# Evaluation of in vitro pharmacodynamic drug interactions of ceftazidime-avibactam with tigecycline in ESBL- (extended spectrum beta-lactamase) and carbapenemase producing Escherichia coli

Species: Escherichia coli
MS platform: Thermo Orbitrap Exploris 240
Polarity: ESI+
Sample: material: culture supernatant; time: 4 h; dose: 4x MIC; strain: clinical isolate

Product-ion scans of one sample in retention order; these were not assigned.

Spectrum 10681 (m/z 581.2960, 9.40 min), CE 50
over 50%: 228.4013 228.4336. 4 to 15%: 73.3980 81.9521 155.5268.

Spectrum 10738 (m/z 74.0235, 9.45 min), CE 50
over 50%: 56.0494. 15 to 50%: 57.0334. 4 to 15%: 44.0494 74.0237. up to 4%: 70.0651.

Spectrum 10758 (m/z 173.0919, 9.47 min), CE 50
over 50%: 70.0650. 4 to 15%: 173.0918.

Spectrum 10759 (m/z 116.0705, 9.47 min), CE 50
over 50%: 70.0650. 15 to 50%: 116.0705.

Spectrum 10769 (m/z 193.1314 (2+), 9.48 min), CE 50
over 50%: 70.0650. 15 to 50%: 228.4115. 4 to 15%: 86.0961 116.0707 175.1190 288.2038. up to 4%: 60.0557 72.3205 75.2998 142.3629 143.3771 235.3317.

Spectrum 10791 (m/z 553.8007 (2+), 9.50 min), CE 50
over 50%: 127.0869 228.4207. 15 to 50%: 127.0981 143.1176 155.0820 187.1074 228.3756 228.5240 835.4805 936.4921. 4 to 15%: 159.4410.

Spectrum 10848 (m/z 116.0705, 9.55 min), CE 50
over 50%: 70.0650. 15 to 50%: 116.0705.

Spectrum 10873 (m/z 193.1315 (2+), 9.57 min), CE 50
over 50%: 70.0650. 15 to 50%: 228.4007 228.4329. 4 to 15%: 60.0556 86.0963 116.0709 175.1191 288.2021. up to 4%: 61.9717 66.7545 71.0686 130.0978 158.0916 173.8520.

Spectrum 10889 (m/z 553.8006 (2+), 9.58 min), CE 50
over 50%: 228.4112. 15 to 50%: 127.0869 143.1176 155.0818 187.1080 244.1303 835.4806 936.4921. 4 to 15%: 115.0864 133.7580 356.6921 370.9840 789.2766.

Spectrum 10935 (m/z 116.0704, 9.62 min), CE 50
over 50%: 70.0650. 15 to 50%: 116.0705.

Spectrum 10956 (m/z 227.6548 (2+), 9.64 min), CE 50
over 50%: 70.0650. 15 to 50%: 84.0807. 4 to 15%: 86.0963 129.1021 130.0862 147.1126 183.1492 244.1657. up to 4%: 71.0682 211.1446.

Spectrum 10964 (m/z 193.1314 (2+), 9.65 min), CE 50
over 50%: 70.0651. 15 to 50%: 86.0964 175.1189. 4 to 15%: 60.0556 116.0707 136.0756 228.4273 288.2034. up to 4%: 91.0543 95.0603 119.0491 130.0972 158.0934 228.3966.

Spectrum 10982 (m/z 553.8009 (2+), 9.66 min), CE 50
over 50%: 228.4106. 15 to 50%: 127.0867 143.1177 187.1083 936.4952. 4 to 15%: 149.5878 155.0809 173.0666 835.4841.

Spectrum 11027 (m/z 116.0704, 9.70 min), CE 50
over 50%: 70.0651. 15 to 50%: 116.0705.

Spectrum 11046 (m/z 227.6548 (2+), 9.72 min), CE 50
over 50%: 70.0650. 15 to 50%: 84.0807. 4 to 15%: 86.0963 129.1024 130.0862 147.1128 183.1490 244.1655. up to 4%: 69.0698 71.0683 101.1075 115.0866 211.1443.

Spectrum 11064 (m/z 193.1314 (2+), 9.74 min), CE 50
over 50%: 70.0650. 15 to 50%: 86.0963. 4 to 15%: 60.0556 116.0706 175.1189 288.2031. up to 4%: 69.0698 71.0682 95.0601 110.0713 130.0977 136.0758 156.1134 158.0923.

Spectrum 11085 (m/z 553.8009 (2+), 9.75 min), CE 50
over 50%: 143.1182 228.4171 936.4916. 15 to 50%: 115.0864 127.0870 155.0815 187.1078 714.5270 821.4621 835.4771 892.4780 920.4899. 4 to 15%: 154.8861 937.4673.

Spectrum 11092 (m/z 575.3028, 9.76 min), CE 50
over 50%: 70.0652 84.0807. 15 to 50%: 72.0806 84.0445 258.1464.

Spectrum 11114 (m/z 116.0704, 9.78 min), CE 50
over 50%: 70.0650. 15 to 50%: 116.0704.

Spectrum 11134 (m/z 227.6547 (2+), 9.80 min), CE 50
over 50%: 70.0650. 15 to 50%: 84.0807. 4 to 15%: 86.0963 129.1020 130.0862 147.1126 183.1492 244.1654. up to 4%: 71.0683 84.0444 110.0714 116.0703 211.1444.

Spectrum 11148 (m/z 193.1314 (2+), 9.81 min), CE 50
over 50%: 70.0651. 15 to 50%: 86.0964. 4 to 15%: 60.0555 116.0706 175.1190 288.2032. up to 4%: 69.0699 71.0683 115.0865 130.0972 156.1129 158.0922 228.4265 271.1766.

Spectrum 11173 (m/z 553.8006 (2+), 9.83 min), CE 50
over 50%: 143.1181 228.4303. 15 to 50%: 127.0868 155.0822 187.1086 228.3975 936.4901. 4 to 15%: 115.0868 218.5337 835.4794 1005.0317.

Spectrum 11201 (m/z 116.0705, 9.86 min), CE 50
over 50%: 70.0650. 15 to 50%: 116.0705.

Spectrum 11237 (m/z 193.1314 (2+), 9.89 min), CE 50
over 50%: 70.0650. 15 to 50%: 86.0963. 4 to 15%: 60.0556 116.0706 175.1188 288.2029. up to 4%: 69.0701 71.0684 112.0870 130.0972 156.1132 158.0923 228.4238 271.1770.

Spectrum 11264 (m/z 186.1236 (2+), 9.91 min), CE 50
over 50%: 70.0650. 15 to 50%: 72.0807. 4 to 15%: 60.0555 116.0708 175.1191 228.4069 274.1876. up to 4%: 55.0542 71.0684 84.0807 142.0976 158.0931 228.4388 257.1597.

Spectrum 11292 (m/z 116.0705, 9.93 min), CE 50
over 50%: 70.0650. 15 to 50%: 116.0705.

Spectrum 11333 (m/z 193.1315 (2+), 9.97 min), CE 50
over 50%: 70.0650. 15 to 50%: 175.1191. 4 to 15%: 60.0557 86.0966 86.5445 94.3577 207.1538 228.3952 228.4224 288.2014. up to 4%: 92.0841 196.4906 348.1968.

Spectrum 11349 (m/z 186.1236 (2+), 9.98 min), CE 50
over 50%: 70.0650. 15 to 50%: 72.0807. 4 to 15%: 60.0555 175.1187 228.4230 274.1880. up to 4%: 55.0542 71.0684 112.0870 116.0705 140.1432 142.0973 158.0927 257.1618.

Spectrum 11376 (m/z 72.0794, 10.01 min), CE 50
over 50%: 55.0542 72.0807. 15 to 50%: 57.0572. up to 4%: 42.0337 44.0493 53.0385 56.0494.

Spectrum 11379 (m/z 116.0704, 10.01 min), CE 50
over 50%: 70.0650. 15 to 50%: 116.0706.

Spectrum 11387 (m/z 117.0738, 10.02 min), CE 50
over 50%: 71.0684. 15 to 50%: 70.0650 117.0741. up to 4%: 50.9992 72.0805.

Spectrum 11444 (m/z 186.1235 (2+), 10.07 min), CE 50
over 50%: 70.0650. 15 to 50%: 72.0808 228.4002 228.4324. 4 to 15%: 50.4113 64.0333 77.2418 80.1014 97.2986 175.1194 274.1877 336.0391.

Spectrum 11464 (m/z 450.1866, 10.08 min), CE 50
over 50%: 84.0808. 15 to 50%: 91.0548 136.0760 422.2639.

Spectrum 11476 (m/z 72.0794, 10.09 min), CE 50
over 50%: 55.0542 72.0807. 4 to 15%: 57.0572. up to 4%: 53.0385 56.0493.

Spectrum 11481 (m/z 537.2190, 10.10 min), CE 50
over 50%: 70.0650 72.0807 84.0806 89.0694 495.2741. 15 to 50%: 395.7538.

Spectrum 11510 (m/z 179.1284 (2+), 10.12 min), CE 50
over 50%: 70.0650. 15 to 50%: 84.0806 86.0963 130.0858 228.4279. 4 to 15%: 129.1020 147.1131 228.3959. up to 4%: 67.8191 69.0701 94.8096 118.8615.

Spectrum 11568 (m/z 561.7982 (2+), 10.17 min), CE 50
over 50%: 228.4231. 15 to 50%: 127.0865 143.1181 155.0811 187.1084 952.4874. 4 to 15%: 171.4978 183.1493 186.4762 428.0539 492.4762 851.4592.

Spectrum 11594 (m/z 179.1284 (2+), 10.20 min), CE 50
over 50%: 70.0650. 15 to 50%: 84.0808 86.0963 130.0865. 4 to 15%: 69.0698 129.1026 147.1130 228.4183. up to 4%: 62.7308 68.2724 71.0686 77.2962 157.0356 306.4270.

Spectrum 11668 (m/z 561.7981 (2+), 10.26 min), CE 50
over 50%: 143.1182 228.4240. 15 to 50%: 127.0868 130.6950 143.0814 154.8725 155.0820 172.6300 187.1068 418.1829 952.4713.

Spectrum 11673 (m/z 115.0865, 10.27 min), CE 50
over 50%: 70.0651. 4 to 15%: 115.0870. up to 4%: 53.1411 76.8225.

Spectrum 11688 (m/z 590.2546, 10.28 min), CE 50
over 50%: 590.2482. 15 to 50%: 70.0650 319.1400 462.1963 560.9014.

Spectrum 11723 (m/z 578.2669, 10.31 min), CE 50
over 50%: 70.0650. 15 to 50%: 90.0833 245.1156 506.0233.

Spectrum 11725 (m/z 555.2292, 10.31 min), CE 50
over 50%: 228.4105. 4 to 15%: 70.0650.

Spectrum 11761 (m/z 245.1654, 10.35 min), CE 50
over 50%: 70.0651.

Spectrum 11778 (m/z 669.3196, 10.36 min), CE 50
over 50%: 86.0961 105.1011 526.9268 554.7928.

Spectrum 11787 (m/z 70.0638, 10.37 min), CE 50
over 50%: 70.0651. up to 4%: 43.0541 68.0491.

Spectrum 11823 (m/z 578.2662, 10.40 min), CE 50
over 50%: 70.0652 228.4021 228.4343.

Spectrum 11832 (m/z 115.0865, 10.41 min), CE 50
over 50%: 70.0651. 4 to 15%: 115.0863. up to 4%: 69.0052 97.0758.

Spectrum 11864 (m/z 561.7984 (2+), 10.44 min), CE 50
over 50%: 143.1184 228.4172. 15 to 50%: 127.0868 155.0821 183.1512 187.1085 564.9705 859.6702 952.4718. 4 to 15%: 190.0767 218.6265 407.1846.

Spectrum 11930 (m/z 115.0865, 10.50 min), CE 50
over 50%: 70.0650. 4 to 15%: 115.0868. up to 4%: 56.1698 63.5947 97.0762.

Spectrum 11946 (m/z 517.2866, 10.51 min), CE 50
over 50%: 70.0649 84.0807. 15 to 50%: 58.0650 72.0807 110.0964 127.1234.

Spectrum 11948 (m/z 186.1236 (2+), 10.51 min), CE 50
over 50%: 70.0650. 15 to 50%: 72.0806 228.4173. 4 to 15%: 51.8846 56.2016 59.3872 64.8217 84.0807 140.1431 158.0935 168.6015 175.1191 274.1877.

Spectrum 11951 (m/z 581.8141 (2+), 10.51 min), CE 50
over 50%: 143.0817 171.0767 183.1494 228.4037 612.3112. 15 to 50%: 120.9877 125.1282 127.0870 143.1176 228.4353 555.2878 801.3350.

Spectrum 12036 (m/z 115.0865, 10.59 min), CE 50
over 50%: 70.0651. 4 to 15%: 115.0866. up to 4%: 44.0495 97.0763.

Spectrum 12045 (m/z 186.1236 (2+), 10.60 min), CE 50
over 50%: 70.0650. 15 to 50%: 72.0807. 4 to 15%: 60.0554 175.1187 228.4115 274.1872. up to 4%: 55.0543 71.0684 112.0866 116.0709 130.0981 142.0982 158.0930 257.1621.

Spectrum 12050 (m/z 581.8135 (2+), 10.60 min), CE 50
over 50%: 228.4046. 15 to 50%: 143.0816 171.0762 183.1487 228.4368 555.2887 612.3136. 4 to 15%: 129.5709 367.7552 584.2211.

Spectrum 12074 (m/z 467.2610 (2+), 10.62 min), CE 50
over 50%: 110.0715 156.0766 228.4001 228.4326. 15 to 50%: 105.1193 155.1190 169.6243 183.8247 194.2738 240.6477 355.9731 532.6075 630.8439 780.4645.

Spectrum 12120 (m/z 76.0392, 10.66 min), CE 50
over 50%: 59.0677 76.0393. 15 to 50%: 43.0796 53.6143 58.0651 58.2531 63.1178.

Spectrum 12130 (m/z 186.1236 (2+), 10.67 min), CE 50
over 50%: 70.0651. 15 to 50%: 72.0807. 4 to 15%: 60.0556 116.0705 175.1189 274.1874. up to 4%: 55.0541 71.0685 112.0870 130.0974 142.0970 158.0923 228.4083 257.1609.

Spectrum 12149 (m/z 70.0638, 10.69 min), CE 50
over 50%: 70.0650. up to 4%: 43.0542 68.0494.

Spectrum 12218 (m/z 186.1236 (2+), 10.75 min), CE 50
over 50%: 70.0650. 15 to 50%: 72.0807. 4 to 15%: 60.0555 175.1188 274.1876. up to 4%: 55.0541 71.0683 112.0870 116.0704 130.0976 142.0970 158.0924 228.4296 257.1607.

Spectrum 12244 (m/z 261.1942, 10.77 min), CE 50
over 50%: 84.0807 85.0840. 4 to 15%: 244.1736. up to 4%: 56.0494 86.0964 87.0999 101.1074 102.1108 129.1023 130.0869 130.1059 131.0897 147.1128 148.1161.

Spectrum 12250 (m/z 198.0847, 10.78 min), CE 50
over 50%: 49.2943 168.5283 196.0621.

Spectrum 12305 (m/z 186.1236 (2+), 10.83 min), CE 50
over 50%: 70.0650. 15 to 50%: 72.0807. 4 to 15%: 60.0555 116.0707 175.1190 274.1870. up to 4%: 55.0540 71.0683 112.0870 115.0865 130.0971 142.0971 158.0922 228.4237.

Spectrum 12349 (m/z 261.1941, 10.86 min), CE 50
over 50%: 84.0807 85.0840. 4 to 15%: 244.1732. up to 4%: 56.0494 86.0961 87.0997 101.1073 102.1108 129.1022 130.0859 130.1061 131.0895 147.1128 148.1159.

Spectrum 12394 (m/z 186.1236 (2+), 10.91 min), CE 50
over 50%: 70.0650. 15 to 50%: 72.0807. 4 to 15%: 60.0555 116.0706 158.0927 175.1189 228.4028 274.1871. up to 4%: 55.0541 71.0684 115.0866 142.0974 228.4356 257.1609.

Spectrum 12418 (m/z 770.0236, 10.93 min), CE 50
over 50%: 228.4174. 15 to 50%: 711.6187. 4 to 15%: 87.3567 227.7325 277.9969 309.0729.

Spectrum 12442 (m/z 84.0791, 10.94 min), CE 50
over 50%: 56.0494. 15 to 50%: 41.0385. 4 to 15%: 84.0805. up to 4%: 42.0338.

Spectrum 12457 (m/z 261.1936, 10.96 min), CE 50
over 50%: 84.0807 85.0839. 4 to 15%: 56.0494 129.1021 244.1730. up to 4%: 86.0964 87.0995 101.1073 102.1107 130.0868 130.1061 131.0896 147.1128 148.1160.

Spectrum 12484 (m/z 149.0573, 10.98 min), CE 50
over 50%: 85.0476. 15 to 50%: 84.0443 103.0584. 4 to 15%: 56.0494 57.0528 102.0548 131.0535. up to 4%: 40.0262 42.0417 86.0314.

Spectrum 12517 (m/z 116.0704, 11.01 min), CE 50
over 50%: 70.0651. 15 to 50%: 116.0706.

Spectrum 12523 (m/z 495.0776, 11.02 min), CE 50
over 50%: 70.0652. 15 to 50%: 84.0444 85.0846 150.1482 164.0824 215.1789.

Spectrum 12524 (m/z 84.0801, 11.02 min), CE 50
over 50%: 56.0494. 15 to 50%: 41.0385 84.0807. up to 4%: 42.0337.

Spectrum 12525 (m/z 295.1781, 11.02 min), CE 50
over 50%: 84.0807. 15 to 50%: 85.0839. up to 4%: 56.0494 67.0539 101.1073 120.0806 121.0841 129.1020 130.0859 130.1054 131.0895 147.1124 148.1162 278.1573.

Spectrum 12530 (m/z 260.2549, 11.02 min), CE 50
over 50%: 84.0807. 4 to 15%: 129.1022 147.1129. up to 4%: 56.0494 67.0541 86.0965 101.1072 130.0863 243.1705.

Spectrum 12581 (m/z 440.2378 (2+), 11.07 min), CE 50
over 50%: 127.0865 228.4037. 15 to 50%: 110.0718 143.0809 155.0816 156.0773 228.4360 612.3138 725.3930. 4 to 15%: 93.8090 99.0076 107.1043 536.4557.

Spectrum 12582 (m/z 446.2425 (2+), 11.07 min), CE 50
over 50%: 228.4234 244.1655. 15 to 50%: 127.0868 129.1020 130.0685 130.0865 141.1023 143.0818 147.1127 155.0811 554.3016 625.3420. 4 to 15%: 171.0761 497.2874.

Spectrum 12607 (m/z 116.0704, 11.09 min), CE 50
over 50%: 70.0650. 15 to 50%: 116.0705.

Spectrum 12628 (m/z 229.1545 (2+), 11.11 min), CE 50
over 50%: 70.0650. 4 to 15%: 229.1544. up to 4%: 84.0806 86.0963 116.0704.

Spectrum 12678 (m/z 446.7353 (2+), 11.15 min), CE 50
over 50%: 127.0864 129.1021 244.1657 554.3055 625.3412. 15 to 50%: 104.0530 130.0865 141.1024 143.0813 147.1121 155.0814 169.0975 171.0760 226.1555.

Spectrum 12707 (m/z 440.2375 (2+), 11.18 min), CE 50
over 50%: 110.0715 127.0867 228.4174. 15 to 50%: 112.6730 136.0763 136.9467 155.0819 156.0775 171.0771 304.5579 370.2334 399.0258 494.6849 725.4012.

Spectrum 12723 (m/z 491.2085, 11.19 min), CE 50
over 50%: 70.0652 74.0602 84.0447 145.0610 159.0766 173.0568. 15 to 50%: 100.1141 200.9424 284.1756.

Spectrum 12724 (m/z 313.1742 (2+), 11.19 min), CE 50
over 50%: 70.0651 228.4237. 15 to 50%: 86.0965. 4 to 15%: 235.6124 374.9042 412.7588.

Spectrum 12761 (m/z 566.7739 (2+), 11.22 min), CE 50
over 50%: 143.0817 228.4005 228.4269 650.0936 720.7537 785.3702. 15 to 50%: 188.1421 252.4383 361.6910.

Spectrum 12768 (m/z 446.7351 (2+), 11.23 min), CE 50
over 50%: 228.4174. 15 to 50%: 127.0871 129.1030 244.1651 554.3021 625.3409. 4 to 15%: 130.0862 141.1022 143.0820 147.1131 155.0819 171.0762 722.3995 779.4161.

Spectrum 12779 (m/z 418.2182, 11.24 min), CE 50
over 50%: 84.0808 86.0966. 15 to 50%: 70.0651 129.1026 173.1305.

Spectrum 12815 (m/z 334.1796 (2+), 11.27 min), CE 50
over 50%: 86.0599. 15 to 50%: 127.0870 143.0817 228.4075 400.2314. 4 to 15%: 72.0807 95.0385 128.3106 171.0758 219.5420 228.9634 305.2268 311.1698 554.3047.

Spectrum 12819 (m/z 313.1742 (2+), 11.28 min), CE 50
over 50%: 70.0650. 15 to 50%: 400.2293. 4 to 15%: 127.0866 141.1019 175.1192 228.4032 249.1450 255.1460 329.1942. up to 4%: 84.0812 86.0965 101.0711 155.0818 158.0932.

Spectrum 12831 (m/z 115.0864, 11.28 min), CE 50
over 50%: 70.0650. 4 to 15%: 115.0867. up to 4%: 95.1097 97.0758.

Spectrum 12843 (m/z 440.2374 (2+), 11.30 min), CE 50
over 50%: 127.0866 228.4026 725.3914. 15 to 50%: 110.0712 228.4346 435.3335.

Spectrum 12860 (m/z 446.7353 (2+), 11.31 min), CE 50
over 50%: 228.4176. 15 to 50%: 127.0870 554.3068 625.3400. 4 to 15%: 115.0867 129.1031 140.0823 141.1022 143.0813 155.0816 171.0767 228.3922 497.2848 722.3911.
